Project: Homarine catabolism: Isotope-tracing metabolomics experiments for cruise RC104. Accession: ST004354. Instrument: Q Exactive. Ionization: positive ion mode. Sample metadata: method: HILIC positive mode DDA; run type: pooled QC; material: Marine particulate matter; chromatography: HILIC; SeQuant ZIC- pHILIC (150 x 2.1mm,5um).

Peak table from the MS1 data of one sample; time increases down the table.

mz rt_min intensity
133.063 12.80 9.7e3
176.025 12.80 9.4e3
201.001 12.80 8.7e3
123.025 12.80 7.7e3
413.996 12.80 7.5e3
684.255 12.83 2.6e4
76.076 12.83 1.7e4
346.950 12.83 1.1e4
316.995 12.83 1.1e4
77.039 12.83 1.0e4
112.051 12.83 9.5e3
122.913 12.83 8.3e3
187.126 12.83 8.1e3
497.917 12.83 8.0e3
197.041 12.85 2.6e4
311.966 12.85 1.5e4
123.055 12.85 1.1e4
131.082 12.85 9.8e3
198.128 12.85 9.4e3
120.033 12.85 9.3e3
172.152 12.85 9.3e3
182.028 12.85 8.9e3
127.087 12.85 7.9e3
198.010 12.88 3.7e4
123.007 12.88 2.5e4
201.034 12.88 1.7e4
236.017 12.88 1.2e4
177.051 12.88 1.0e4
223.056 12.88 7.8e3
731.853 12.88 7.7e3
383.399 12.90 1.8e4
74.531 12.90 1.6e4
277.043 12.90 1.6e4
439.129 12.90 1.4e4
134.118 12.90 1.4e4
91.543 12.90 1.3e4
103.087 12.90 1.2e4
642.887 12.90 1.0e4
135.042 12.90 7.8e3
60.067 12.90 7.8e3
201.044 12.90 7.7e3
123.682 12.90 7.7e3
215.089 12.92 1.8e4
846.307 12.92 1.2e4
417.160 12.92 1.0e4
663.860 12.92 8.9e3
154.948 12.92 8.5e3
219.047 12.92 8.3e3
160.023 12.92 7.9e3
275.135 12.92 7.9e3
123.394 12.95 2.0e4
186.185 12.97 1.1e4
138.055 12.97 1.0e4
295.978 12.97 9.6e3
219.023 12.97 7.7e3
159.008 12.99 1.2e4
525.893 12.99 1.0e4
278.047 12.99 9.3e3
142.004 12.99 8.1e3
83.016 13.01 5.2e4
401.060 13.01 1.2e4
304.993 13.01 8.6e3
224.987 13.01 7.7e3
339.264 13.04 4.4e4
95.050 13.04 3.8e4
128.071 13.04 1.0e4
285.988 13.04 9.0e3
140.011 13.06 2.5e4
277.139 13.06 1.7e4
470.938 13.06 1.0e4
712.878 13.06 9.1e3
140.082 13.06 8.9e3
328.977 13.09 3.7e4
115.060 13.11 2.6e4
104.037 13.11 1.0e4
280.151 13.11 8.5e3
190.047 13.11 7.8e3
669.865 13.11 7.6e3
141.014 13.13 2.0e4
123.394 13.13 1.8e4
499.951 13.13 1.4e4
163.524 13.13 1.3e4
164.612 13.13 1.2e4
440.995 13.13 9.3e3
426.948 13.13 8.9e3
536.165 13.13 7.9e3
223.050 13.16 1.2e4
106.053 13.18 1.1e4
642.887 13.18 9.9e3
496.917 13.20 2.8e4
170.012 13.20 2.6e4
142.048 13.20 2.0e4
123.015 13.20 1.2e4
325.043 13.20 9.5e3
127.017 13.20 8.6e3
131.118 13.23 2.8e4
415.981 13.23 1.4e4
313.143 13.23 1.2e4
253.952 13.23 9.3e3
440.116 13.23 9.0e3
160.023 13.23 8.8e3
319.115 13.25 1.2e4
86.084 13.25 1.1e4
98.072 13.25 8.7e3
95.050 13.28 4.0e4
275.171 13.28 3.2e4
130.086 13.28 1.0e4
336.326 13.28 9.6e3
99.988 13.28 9.6e3
164.128 13.28 8.3e3
290.269 13.28 8.0e3
303.177 13.30 4.5e4
225.037 13.30 1.1e4
236.074 13.30 1.0e4
240.986 13.30 1.0e4
413.996 13.30 7.7e3
233.980 13.32 2.7e4
347.167 13.32 1.4e4
176.025 13.32 1.1e4
97.001 13.32 9.7e3
316.995 13.32 8.9e3
153.050 13.32 8.5e3
153.033 13.32 8.1e3
123.112 13.32 7.5e3
137.980 13.35 1.3e4
95.086 13.35 8.7e3
240.998 13.37 4.7e4
232.984 13.37 2.5e4
308.116 13.37 2.0e4
544.937 13.37 1.9e4
183.032 13.37 1.6e4
359.138 13.37 1.2e4
524.896 13.37 1.1e4
232.093 13.37 1.0e4
135.102 13.37 1.0e4
120.033 13.37 1.0e4
335.073 13.40 3.2e4
101.985 13.40 2.7e4
123.394 13.40 1.9e4
154.948 13.40 1.4e4
394.006 13.40 1.3e4
145.934 13.40 9.1e3
117.066 13.40 7.6e3
123.066 13.42 1.1e4
208.073 13.42 8.7e3
304.993 13.42 7.9e3
261.155 13.44 4.1e4
498.915 13.44 1.2e4
100.040 13.44 1.1e4
289.984 13.44 1.0e4
295.978 13.44 8.7e3
227.025 13.44 8.6e3
294.979 13.46 1.3e4
111.056 13.46 1.2e4
144.031 13.46 9.2e3
269.974 13.46 9.0e3
95.050 13.48 4.2e4
238.988 13.48 3.3e4
142.026 13.48 2.2e4
311.966 13.48 1.2e4
162.984 13.48 8.9e3
123.394 13.51 2.0e4
223.021 13.51 1.5e4
182.028 13.51 1.1e4
237.001 13.51 8.8e3
627.911 13.51 8.3e3
82.053 13.51 7.7e3
183.035 13.53 1.7e4
307.956 13.53 1.6e4
130.933 13.53 1.4e4
497.918 13.53 1.3e4
83.039 13.53 9.0e3
240.142 13.53 8.8e3
216.005 13.53 8.5e3
170.027 13.56 8.0e3
212.986 13.58 1.9e4
123.065 13.58 1.4e4
517.891 13.58 1.3e4
95.050 13.60 4.1e4
649.881 13.60 1.5e4
114.956 13.60 1.5e4
187.144 13.60 1.2e4
418.952 13.60 1.2e4
202.040 13.60 1.0e4
626.909 13.60 1.0e4
132.966 13.60 1.0e4
142.004 13.60 9.4e3
226.034 13.60 9.3e3
212.938 13.60 9.2e3
731.853 13.60 8.2e3
669.865 13.60 7.9e3
320.109 13.63 1.9e4
143.066 13.63 8.0e3
132.102 13.65 4.2e4
138.055 13.65 3.3e4
252.144 13.65 3.0e4
522.202 13.65 1.5e4
112.051 13.65 1.4e4
130.086 13.65 1.2e4
137.045 13.65 1.0e4
195.122 13.65 7.7e3
304.161 13.67 1.1e4
126.032 13.67 1.0e4
603.893 13.67 8.5e3
370.990 13.67 7.8e3
221.023 13.70 4.0e4
198.010 13.70 2.4e4
142.048 13.70 2.2e4
648.884 13.70 1.5e4
671.863 13.70 8.4e3
182.034 13.72 2.1e4
230.248 13.72 8.6e3
664.862 13.72 8.5e3
747.830 13.72 8.4e3
171.959 13.74 2.7e4
280.116 13.74 1.5e4
96.045 13.74 8.1e3
289.000 13.77 9.3e3
267.976 13.79 2.3e4
396.394 13.79 1.1e4
147.008 13.79 7.7e3
95.050 13.82 4.0e4
241.023 13.82 9.2e3
190.956 13.84 1.7e4
236.953 13.84 8.9e3
226.024 13.84 8.6e3
127.017 13.84 8.5e3
286.985 13.84 8.3e3
336.326 13.84 7.8e3
160.012 13.86 2.1e4
374.962 13.86 1.2e4
242.996 13.86 1.1e4
253.952 13.86 9.6e3
201.001 13.86 9.5e3
82.053 13.86 8.3e3
170.027 13.86 8.2e3
228.019 13.86 7.6e3
179.997 13.88 2.6e4
142.048 13.88 1.8e4
558.917 13.88 1.0e4
219.047 13.88 9.3e3
142.123 13.88 9.1e3
260.151 13.91 1.5e4
97.040 13.91 1.2e4
480.939 13.91 1.1e4
353.981 13.91 1.1e4
116.071 13.91 1.0e4
77.039 13.91 9.9e3
197.995 13.91 9.2e3
605.891 13.91 9.1e3
650.882 13.91 8.6e3
104.037 13.91 7.5e3
98.995 13.93 3.1e4
123.394 13.93 1.8e4
123.015 13.93 1.3e4
145.028 13.93 1.2e4
164.612 13.93 1.1e4
216.005 13.93 9.9e3
133.063 13.93 8.6e3
268.977 13.93 7.9e3
324.968 13.98 7.7e3
198.012 14.00 2.2e4
219.989 14.00 2.1e4
500.948 14.00 1.5e4
331.010 14.00 8.7e3
289.984 14.00 8.4e3
123.015 14.02 1.3e4
225.037 14.02 8.8e3
160.023 14.02 8.6e3
642.887 14.02 8.5e3
303.959 14.02 8.3e3
74.034 14.02 8.3e3
178.123 14.02 8.1e3
95.050 14.05 4.5e4
523.896 14.05 1.7e4
81.521 14.05 1.2e4
103.551 14.05 7.6e3
253.965 14.07 2.1e4
115.060 14.07 1.8e4
186.036 14.07 1.4e4
187.126 14.07 9.2e3
222.024 14.11 1.2e4
99.056 14.11 8.6e3
141.139 14.11 8.3e3
304.993 14.14 1.0e4
273.253 14.14 9.2e3
747.831 14.14 8.3e3
159.975 14.14 8.2e3
334.089 14.16 1.7e4
96.958 14.16 1.5e4
239.964 14.16 1.1e4
162.128 14.16 9.6e3
63.064 14.16 8.3e3
119.036 14.16 7.8e3
88.096 14.16 7.7e3
142.048 14.19 2.0e4
120.972 14.19 2.0e4
123.066 14.19 1.3e4
217.107 14.19 1.2e4
153.051 14.19 9.6e3
168.025 14.19 9.3e3
224.987 14.19 8.6e3
295.978 14.19 8.4e3
123.056 14.19 8.2e3
192.062 14.19 8.0e3
198.009 14.21 4.3e4
239.985 14.21 3.5e4
173.992 14.21 2.9e4
223.986 14.21 2.7e4
123.007 14.21 2.6e4
663.861 14.21 1.3e4
350.017 14.21 9.3e3
209.070 14.21 8.1e3
226.034 14.21 8.1e3
170.027 14.21 7.5e3
95.050 14.24 4.7e4
195.974 14.24 3.3e4
101.028 14.24 1.2e4
255.962 14.24 9.2e3
330.975 14.24 9.2e3
225.984 14.24 7.7e3
115.060 14.26 2.0e4
278.063 14.26 1.0e4
316.995 14.26 9.0e3
352.259 14.26 8.1e3
197.972 14.26 7.9e3
115.095 14.26 7.6e3
161.096 14.28 2.1e4
166.073 14.28 1.6e4
168.050 14.28 1.5e4
247.960 14.28 1.4e4
101.053 14.28 1.2e4
240.014 14.28 1.0e4
123.016 14.28 9.7e3
167.043 14.30 1.4e4
86.084 14.30 1.3e4
525.893 14.30 1.2e4
315.999 14.30 1.1e4
671.864 14.30 7.9e3
455.961 14.30 7.7e3
208.073 14.30 7.5e3
684.255 14.33 9.4e3
143.154 14.33 8.7e3
259.008 14.33 8.5e3
159.061 14.38 1.0e4
119.036 14.38 1.0e4
212.938 14.38 8.8e3
145.934 14.38 8.5e3
127.087 14.38 8.3e3
202.040 14.38 8.3e3
142.123 14.38 7.7e3
83.018 14.40 1.5e4
169.047 14.40 1.1e4
319.115 14.40 1.1e4
95.050 14.43 4.4e4
282.969 14.43 3.0e4
468.904 14.43 2.0e4
473.963 14.43 1.8e4
226.976 14.43 1.2e4
165.147 14.45 9.7e3
343.971 14.45 9.6e3
95.086 14.45 9.6e3
142.938 14.45 7.8e3
327.993 14.47 1.6e4
364.944 14.47 1.3e4
170.027 14.47 9.2e3
339.345 14.50 2.8e4
159.030 14.50 1.5e4
125.107 14.50 1.1e4
113.071 14.52 9.3e3
208.169 14.52 8.2e3
184.073 14.55 4.2e4
304.248 14.55 1.3e4
353.928 14.57 1.1e4
194.084 14.59 4.6e4
343.295 14.59 1.5e4
249.018 14.61 4.3e4
814.900 14.61 2.8e4
626.888 14.61 1.7e4
365.957 14.61 1.4e4
602.888 14.61 8.5e3
101.053 14.61 8.2e3
290.269 14.61 7.6e3
765.494 14.63 5.3e4
460.983 14.63 5.2e4
367.971 14.63 4.4e4
448.899 14.63 4.4e4
483.899 14.63 4.1e4
650.500 14.63 3.3e4
95.048 14.63 3.3e4
161.059 14.63 3.2e4
712.952 14.63 1.9e4
416.079 14.63 1.7e4
134.032 14.63 1.7e4
690.970 14.63 1.5e4
409.931 14.63 1.2e4
874.445 14.63 1.2e4
132.632 14.63 1.2e4
133.425 14.63 9.5e3
398.910 14.63 9.2e3
